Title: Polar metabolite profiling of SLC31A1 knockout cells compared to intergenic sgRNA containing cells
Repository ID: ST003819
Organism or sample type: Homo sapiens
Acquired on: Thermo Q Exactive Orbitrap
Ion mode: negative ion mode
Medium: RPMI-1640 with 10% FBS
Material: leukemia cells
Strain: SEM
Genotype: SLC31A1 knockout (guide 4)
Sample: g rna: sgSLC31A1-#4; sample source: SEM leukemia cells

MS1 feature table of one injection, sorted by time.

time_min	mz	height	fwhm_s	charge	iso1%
7.91	269.030	1.1e6	16	-	-
7.91	289.056	8.8e5	20	-	-
7.91	364.069	6.6e5	12	-	-
7.91	406.080	4.5e5	18	-	-
7.91	118.014	4.0e5	20	-	-
7.91	389.053	3.4e5	21	-	-
7.91	181.014	3.3e5	21	-	-
7.91	174.041	3.2e5	21	-	-
7.91	197.977	3.2e5	14	-	-
7.91	231.067	2.7e5	12	-	-
7.91	249.025	2.7e5	16	-	-
7.91	347.043	2.6e5	6	-	-
7.91	382.025	2.3e5	12	-	-
7.91	203.037	2.2e5	8	-	-
7.91	168.030	2.2e5	23	-	-
7.91	392.064	1.9e5	12	-	-
7.91	229.986	1.8e5	14	-	-
7.93	319.067	1.9e6	20	1	18
7.93	162.041	1.3e6	32	-	-
7.93	293.068	1.3e6	14	-	-
7.93	171.030	1.1e6	24	-	-
7.93	408.096	1.0e6	10	-	-
7.93	186.041	7.6e5	12	-	-
7.93	333.083	7.1e5	22	-	-
7.93	303.072	6.7e5	22	-	-
7.93	200.037	6.0e5	10	-	-
7.93	393.095	4.1e5	8	-	-
7.93	259.062	4.0e5	15	-	-
7.93	495.128	3.2e5	6	-	-
7.93	283.046	2.8e5	17	-	-
7.93	341.052	2.7e5	24	-	-
7.93	494.096	2.7e5	10	-	-
7.95	229.035	2.3e6	13	1	10
7.95	131.018	1.4e6	23	-	-
7.95	262.057	1.2e6	16	-	-
7.95	272.089	1.1e6	13	-	-
7.95	206.031	1.0e6	20	-	-
7.95	416.064	9.7e5	8	-	-
7.95	485.126	8.0e5	14	-	-
7.95	348.075	6.8e5	12	-	-
7.95	328.036	6.7e5	12	-	-
7.95	126.020	5.7e5	21	-	-
7.95	299.041	5.6e5	17	-	-
7.95	175.025	5.1e5	15	-	-
7.95	365.073	4.7e5	32	-	-
7.95	403.089	4.6e5	16	-	-
7.95	390.104	4.6e5	28	-	-
7.95	405.085	4.6e5	18	-	-
7.95	285.025	3.7e5	25	-	-
7.95	394.992	3.6e5	22	-	-
7.95	610.995	3.1e5	7	-	-
7.95	199.042	3.1e5	10	-	-
7.95	151.994	3.0e5	28	-	-
7.95	413.053	2.7e5	8	-	-
7.95	157.014	2.7e5	17	-	-
7.95	792.940	2.5e5	16	-	-
7.95	124.040	2.3e5	25	-	-
7.95	300.073	2.2e5	12	-	-
7.95	130.019	2.1e5	9	-	-
7.95	423.035	2.1e5	6	-	-
7.95	190.045	2.0e5	10	-	-
7.95	379.978	1.8e5	13	-	-
7.97	323.062	2.3e6	17	1	14
7.97	381.079	1.6e6	18	1	18
7.97	359.062	1.6e6	16	-	-
7.97	391.080	1.1e6	9	1	17
7.97	275.041	1.1e6	16	-	-
7.97	111.009	8.3e5	14	-	-
7.97	322.059	7.5e5	15	-	-
7.97	221.030	6.5e5	17	-	-
7.97	331.048	5.7e5	15	-	-
7.97	415.068	4.6e5	12	-	-
7.97	393.068	4.5e5	17	-	-
7.97	170.046	4.4e5	17	-	-
7.97	329.052	4.1e5	18	-	-
7.97	390.086	3.7e5	14	-	-
7.97	244.046	3.4e5	16	-	-
7.97	387.057	3.4e5	18	-	-
7.97	390.048	3.3e5	14	-	-
7.97	218.067	3.2e5	22	-	-
7.97	294.009	3.2e5	15	-	-
7.97	198.021	3.1e5	14	-	-
7.97	257.030	3.1e5	18	-	-
7.97	286.970	2.9e5	14	-	-
7.97	347.079	2.9e5	9	-	-
7.97	205.035	2.8e5	26	-	-
7.97	200.104	2.7e5	14	-	-
7.97	376.069	2.7e5	10	-	-
7.97	394.986	2.6e5	10	-	-
7.97	137.024	2.6e5	28	-	-
7.97	343.067	2.6e5	15	-	-
7.97	195.030	2.6e5	20	-	-
7.97	433.079	2.5e5	16	-	-
7.97	142.051	2.5e5	17	-	-
7.97	313.056	2.5e5	18	-	-
7.97	185.987	2.4e5	26	-	-
7.97	140.035	2.4e5	28	-	-
7.97	433.099	2.2e5	21	-	-
7.97	277.943	2.2e5	17	-	-
7.97	199.072	1.9e5	13	-	-
7.97	189.041	1.7e5	17	-	-
7.99	260.058	1.4e6	14	-	-
7.99	319.047	4.9e5	18	-	-
7.99	230.067	4.7e5	18	-	-
7.99	363.057	4.7e5	21	-	-
7.99	392.100	3.6e5	12	-	-
7.99	158.046	3.3e5	10	-	-
7.99	566.967	3.2e5	8	-	-
7.99	394.938	3.2e5	16	-	-
7.99	318.064	3.2e5	17	-	-
7.99	142.015	3.1e5	13	-	-
7.99	261.025	2.7e5	23	-	-
7.99	227.067	2.6e5	8	-	-
7.99	241.035	2.6e5	18	-	-
7.99	431.064	2.2e5	12	-	-
7.99	388.069	2.2e5	9	-	-
7.99	200.986	2.1e5	28	-	-
7.99	125.002	1.9e5	9	-	-
7.99	401.073	1.9e5	7	-	-
7.99	183.013	1.7e5	14	-	-
7.99	272.077	1.7e5	10	-	-
8.01	170.010	1.5e6	12	-	-
8.01	229.976	1.4e6	16	-	-
8.01	247.046	1.3e6	17	-	-
8.01	331.067	1.1e6	22	-	-
8.01	152.989	1.1e6	56	-	-
8.01	790.942	1.1e6	16	1	41
8.01	265.056	1.1e6	25	-	-
8.01	347.062	7.5e5	20	-	-
8.01	82.030	7.3e5	37	-	-
8.01	625.951	6.9e5	13	1	32
8.01	167.994	5.7e5	10	-	-
8.01	259.046	5.5e5	18	-	-
8.01	414.048	5.1e5	10	-	-
8.01	387.105	4.2e5	10	-	-
8.01	337.077	3.9e5	15	-	-
8.01	492.080	3.8e5	12	-	-
8.01	203.020	3.6e5	10	-	-
8.01	318.083	2.9e5	26	-	-
8.01	250.002	2.7e5	14	-	-
8.01	122.025	2.4e5	28	-	-
8.01	260.077	2.3e5	18	-	-
8.01	405.060	2.2e5	6	-	-
8.01	462.069	2.0e5	9	-	-
8.01	332.099	2.0e5	6	-	-
8.01	360.094	1.9e5	17	-	-
8.01	490.101	1.8e5	12	-	-
8.01	330.084	1.8e5	20	-	-
8.02	309.083	2.2e6	14	1	11
8.02	407.064	1.2e6	25	-	-
8.02	197.009	1.1e6	14	-	-
8.02	359.043	1.1e6	10	-	-
8.02	172.025	1.0e6	23	-	-
8.02	304.073	9.8e5	7	-	-
8.02	249.061	7.5e5	22	-	-
8.02	173.046	6.6e5	13	-	-
8.02	191.056	6.0e5	9	-	-
8.02	798.968	4.6e5	8	-	-
8.02	245.971	4.3e5	17	-	-
8.02	463.090	3.9e5	20	-	-
8.02	378.085	3.8e5	16	-	-
8.02	216.051	3.6e5	25	-	-
8.02	276.072	3.3e5	21	-	-
8.02	389.063	3.1e5	10	-	-
8.02	151.997	3.0e5	21	-	-
8.02	422.075	2.7e5	6	-	-
8.02	194.994	2.7e5	15	-	-
8.02	228.051	2.5e5	22	-	-
8.02	302.088	2.4e5	20	-	-
8.02	135.971	2.4e5	20	-	-
8.02	286.057	2.4e5	20	-	-
8.02	397.099	2.3e5	12	-	-
8.02	445.079	2.2e5	17	-	-
8.02	200.056	2.1e5	13	-	-
8.02	339.037	1.8e5	8	-	-
8.02	232.046	1.6e5	14	-	-
8.02	290.052	1.6e5	9	-	-
8.04	389.074	1.3e6	17	-	-
8.04	86.025	7.3e5	24	-	-
8.04	100.040	5.5e5	30	-	-
8.04	399.090	5.1e5	14	-	-
8.04	143.035	4.8e5	17	-	-
8.04	278.068	4.2e5	9	-	-
8.04	689.027	4.0e5	9	-	-
8.04	262.074	3.7e5	10	-	-
8.04	377.073	3.6e5	28	-	-
8.04	327.020	3.6e5	10	-	-
8.04	298.057	3.3e5	18	-	-
8.04	358.047	3.3e5	10	-	-
8.04	391.069	3.3e5	24	-	-
8.04	360.064	2.8e5	14	-	-
8.04	375.074	2.7e5	26	-	-
8.04	272.041	2.6e5	15	-	-
8.04	139.004	2.5e5	24	-	-
8.04	274.057	2.4e5	31	-	-
8.04	85.029	2.3e5	18	-	-
8.04	190.027	1.9e5	15	-	-
8.04	240.051	1.8e5	16	-	-
8.04	524.035	1.8e5	7	-	-
8.04	135.986	1.7e5	8	-	-
8.06	359.079	9.5e5	9	-	-
8.06	361.058	7.9e5	13	-	-
8.06	202.036	6.5e5	26	-	-
8.06	245.030	6.3e5	25	-	-
8.06	223.046	5.8e5	23	-	-
8.06	375.057	5.0e5	14	-	-
8.06	493.099	4.9e5	12	-	-
8.06	314.088	3.4e5	15	-	-
8.06	424.973	3.2e5	8	-	-
8.06	438.106	3.1e5	9	-	-
8.06	453.105	2.9e5	9	-	-
8.06	272.054	2.7e5	13	-	-
8.06	315.036	2.7e5	18	-	-
8.06	409.079	2.6e5	18	-	-
8.06	311.041	2.4e5	14	-	-
8.06	290.088	2.1e5	21	-	-
8.06	808.123	2.0e5	14	-	-
8.08	333.063	2.1e6	9	-	-
8.08	295.067	1.4e6	13	1	13
8.08	437.074	1.3e6	9	-	-
8.08	185.969	1.3e6	12	-	-
8.08	363.074	1.0e6	10	-	-
8.08	138.968	1.0e6	8	-	-
8.08	308.079	9.4e5	7	-	-
8.08	352.069	8.9e5	8	-	-
8.08	110.025	8.8e5	23	-	-
8.08	290.069	8.6e5	8	-	-
8.08	350.054	7.8e5	8	-	-
8.08	273.062	7.6e5	20	-	-
8.08	421.091	6.7e5	7	-	-
8.08	360.990	6.7e5	9	-	-
8.08	239.004	6.0e5	13	-	-
8.08	423.095	5.4e5	14	-	-
8.08	303.036	5.3e5	24	-	-
8.08	312.001	5.1e5	13	-	-
8.08	243.051	4.6e5	14	-	-
8.08	160.025	4.3e5	28	-	-
8.08	422.111	4.0e5	7	-	-
8.08	361.069	3.7e5	9	-	-
8.08	465.105	3.6e5	9	-	-
8.08	368.029	3.1e5	7	-	-
8.08	436.078	3.0e5	13	-	-
8.08	358.082	2.6e5	9	-	-
8.08	211.025	2.2e5	15	-	-
8.08	316.981	2.2e5	7	-	-
8.08	167.989	1.7e5	8	-	-
8.10	336.074	2.3e6	10	-	-
8.10	283.013	2.2e6	10	-	-
8.10	135.023	8.4e5	8	-	-
8.10	367.069	7.6e5	8	-	-
8.10	113.024	7.2e5	18	-	-
8.10	141.019	6.0e5	26	-	-
8.10	435.096	5.4e5	15	-	-
8.10	287.052	5.0e5	11	-	-
8.10	302.052	4.6e5	20	-	-
8.10	161.026	3.6e5	17	-	-
8.10	197.977	3.3e5	15	-	-
8.10	479.085	3.1e5	16	-	-
8.10	123.009	3.1e5	29	-	-
8.10	420.095	2.8e5	12	-	-
8.10	265.002	2.6e5	7	-	-
8.10	467.085	2.6e5	16	-	-
8.10	378.074	2.5e5	10	-	-
8.10	243.062	2.5e5	8	-	-
8.10	395.064	2.5e5	6	-	-
8.10	380.064	2.0e5	7	-	-
8.10	199.170	1.6e5	10	-	-
8.12	449.074	7.0e5	7	-	-
8.12	95.980	4.3e5	75	-	-
8.12	357.030	3.8e5	8	-	-
8.12	232.051	3.1e5	13	-	-
8.12	408.067	1.8e5	18	-	-
8.14	379.069	1.2e6	8	-	-
8.14	391.001	1.1e6	8	-	-
8.14	183.030	8.0e5	15	-	-
8.14	81.046	5.9e5	18	-	-
8.14	271.067	5.0e5	7	-	-
8.14	345.064	4.2e5	10	-	-
8.14	230.048	3.7e5	9	-	-
8.14	421.079	3.6e5	20	-	-
8.14	180.030	2.8e5	9	-	-
8.14	431.050	2.6e5	5	-	-
8.14	127.040	2.6e5	26	-	-
8.14	486.055	2.6e5	6	-	-
8.14	166.015	2.2e5	13	-	-
8.14	523.110	1.7e5	13	-	-
8.16	125.024	1.4e6	18	-	-
8.16	135.024	1.3e6	8	-	-
8.16	393.084	7.7e5	14	-	-
8.16	295.013	6.9e5	8	-	-
8.16	198.986	2.8e5	10	-	-
8.16	376.050	2.6e5	6	-	-
8.16	387.038	2.5e5	21	-	-
8.16	429.034	2.1e5	10	-	-
8.16	115.040	1.7e5	6	-	-
8.16	198.061	1.7e5	13	-	-
8.18	235.046	1.5e6	15	-	-
8.18	362.054	1.3e6	15	-	-
8.18	328.013	5.4e5	9	-	-
8.18	432.107	5.2e5	7	-	-
8.18	224.020	4.9e5	13	-	-
8.18	315.064	3.5e5	11	-	-
8.18	465.069	3.5e5	14	-	-
8.18	406.067	3.4e5	28	-	-
8.18	304.067	2.9e5	8	-	-
8.18	435.059	2.8e5	9	-	-
8.18	166.999	2.3e5	7	-	-
8.18	386.094	2.2e5	6	-	-
8.18	266.998	2.1e5	6	-	-
8.20	344.079	7.8e5	10	-	-
8.20	153.019	5.0e5	22	-	-
8.20	270.062	2.8e5	29	-	-
8.20	159.030	2.7e5	24	-	-
8.20	332.043	2.3e5	7	-	-
8.20	111.020	2.0e5	8	-	-
8.20	373.059	1.9e5	10	-	-
8.20	336.093	1.6e5	11	-	-
8.22	307.067	9.8e5	9	-	-
8.22	233.047	9.0e5	14	-	-
8.22	311.008	4.7e5	11	-	-
8.22	71.014	4.1e5	8	-	-
8.22	91.022	2.8e5	68	-	-
8.22	226.036	2.4e5	16	-	-
8.24	219.051	1.9e6	15	1	16
8.24	372.073	7.9e5	6	-	-
8.24	387.066	6.3e5	10	-	-
8.24	349.014	4.4e5	9	-	-
8.24	305.024	3.5e5	15	-	-
8.24	125.036	1.7e5	11	-	-
8.25	153.031	1.9e6	23	-	-
8.25	375.085	8.2e5	7	-	-
8.25	353.053	6.9e5	10	-	-
8.25	403.111	6.8e5	8	-	-
8.25	290.056	6.2e5	6	-	-
8.25	409.099	4.3e5	11	-	-
8.25	202.049	3.7e5	7	-	-
8.25	231.032	3.0e5	6	-	-
8.25	83.762	1.8e5	5	-	-
8.27	291.053	2.3e6	8	-	-
8.27	109.041	1.4e6	10	-	-
8.27	157.062	1.2e6	11	-	-
8.27	121.041	5.9e5	9	-	-
8.27	236.078	3.5e5	10	-	-
8.27	183.041	2.5e5	8	-	-
8.27	245.078	2.5e5	11	-	-
8.29	351.003	7.6e5	10	-	-
8.29	307.030	5.9e5	11	-	-
8.31	71.014	1.5e6	6	-	-
8.31	163.034	1.3e6	11	-	-
8.31	293.068	1.1e6	9	-	-
8.31	103.000	1.0e6	6	-	-
8.31	449.006	7.1e5	8	-	-
8.31	367.100	6.8e5	7	-	-
8.31	103.032	5.6e5	6	-	-
8.31	447.992	5.3e5	7	-	-
8.31	195.051	3.1e5	9	-	-
8.31	85.010	2.6e5	7	-	-
8.33	517.050	1.9e6	6	-	-
8.33	349.039	1.9e6	13	-	-
8.35	338.077	2.4e6	10	-	-
8.35	164.984	1.7e6	10	-	-
8.35	309.082	9.1e5	5	-	-
8.35	212.057	6.3e5	9	-	-
8.37	331.088	1.2e6	7	-	-
8.39	87.009	1.9e6	14	-	-
8.39	163.082	1.4e6	11	-	-
8.39	117.014	6.0e5	7	-	-
8.41	145.014	1.7e6	30	-	-
8.41	321.045	1.3e6	29	-	-
8.41	396.971	7.7e5	30	-	-
8.43	301.078	1.2e6	9	-	-
8.43	72.993	6.1e5	9	-	-
8.43	194.046	5.7e5	13	-	-
8.43	73.029	3.5e5	17	-	-
8.45	101.004	1.5e6	9	-	-
8.45	176.986	1.3e6	7	-	-
8.45	351.055	1.2e6	10	-	-
8.45	278.930	1.0e6	16	-	-
8.45	279.179	1.0e6	10	-	-
8.45	99.008	9.8e5	14	-	-
8.45	461.044	6.3e5	9	-	-
8.48	185.009	1.3e6	18	-	-
8.50	320.998	1.4e6	11	-	-
8.50	285.025	5.6e5	8	-	-
8.50	426.937	5.1e5	94	-	-
8.52	118.015	1.5e6	10	-	-
8.54	262.062	4.7e5	6	-	-
8.54	316.991	4.2e5	7	-	-
8.54	351.003	3.7e5	14	-	-
8.56	197.808	1.2e6	15	-	-
8.56	199.805	6.0e5	8	-	-
8.56	134.865	4.9e5	15	-	-
8.56	299.041	4.4e5	16	-	-
8.58	195.811	8.3e5	15	-	-
8.58	351.093	5.7e5	10	-	-
8.58	192.988	4.5e5	7	-	-
8.58	202.055	2.0e5	8	-	-
8.60	244.046	1.7e6	15	-	-
8.60	183.007	1.2e6	15	-	-
8.60	136.891	5.4e5	16	-	-
